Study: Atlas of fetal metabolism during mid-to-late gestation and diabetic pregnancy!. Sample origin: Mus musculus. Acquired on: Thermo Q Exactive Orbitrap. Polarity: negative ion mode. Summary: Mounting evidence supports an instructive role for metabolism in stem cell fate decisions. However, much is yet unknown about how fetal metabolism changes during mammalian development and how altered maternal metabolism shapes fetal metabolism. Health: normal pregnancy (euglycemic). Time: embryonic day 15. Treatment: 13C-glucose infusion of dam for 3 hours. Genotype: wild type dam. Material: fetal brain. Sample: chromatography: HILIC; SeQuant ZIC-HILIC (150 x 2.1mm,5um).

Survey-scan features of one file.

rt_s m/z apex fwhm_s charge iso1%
683 160.8911 4.0e4 25 - -
683 318.8470 3.9e4 28 - -
683 159.8925 3.5e4 28 - -
683 156.8934 3.4e4 25 - -
683 411.0883 2.9e4 69 - -
683 312.8482 2.5e4 17 - -
683 315.8473 2.4e4 21 - -
683 161.8926 2.2e4 25 - -
683 164.8940 2.2e4 31 - -
683 317.8471 1.9e4 14 - -
683 158.8916 1.6e4 31 - -
683 314.8466 1.6e4 21 - -
683 208.9336 1.5e4 66 - -
686 182.9365 1.0e5 35 - -
686 174.9456 9.6e4 90 - -
686 136.9606 4.2e4 124 - -
686 302.0508 3.8e4 17 - -
686 196.9275 3.3e4 90 - -
686 184.9332 3.2e4 35 - -
686 316.8462 2.7e4 25 - -
686 94.9690 2.4e4 52 - -
686 320.8496 1.5e4 17 - -
690 94.9915 8.9e4 17 - -
690 168.9895 6.4e4 21 - -
690 360.9696 5.4e4 24 - -
690 139.0055 2.1e4 90 - -
693 218.0294 1.2e5 14 - -
693 182.9346 9.8e4 45 - -
693 585.0450 7.0e4 17 - -
693 582.0348 5.5e4 21 1 45
693 601.0078 4.9e4 21 - -
693 220.0361 4.4e4 17 - -
693 219.0327 4.3e4 17 - -
693 252.9234 3.6e4 55 - -
693 289.0090 2.4e4 17 - -
693 191.0864 2.2e4 25 - -
693 584.0411 1.9e4 17 - -
693 622.9900 1.7e4 17 - -
693 221.0394 1.5e4 14 - -
693 382.9517 1.5e4 21 - -
